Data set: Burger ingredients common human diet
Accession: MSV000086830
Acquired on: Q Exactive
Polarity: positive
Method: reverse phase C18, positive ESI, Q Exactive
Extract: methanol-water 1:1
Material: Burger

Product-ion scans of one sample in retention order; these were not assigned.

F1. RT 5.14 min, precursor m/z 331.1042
Peak       m/z        RA
================================
1          170.0714   9
2          241.0722   100
3          242.0800   12
4          259.0827   7
5          331.1039   21
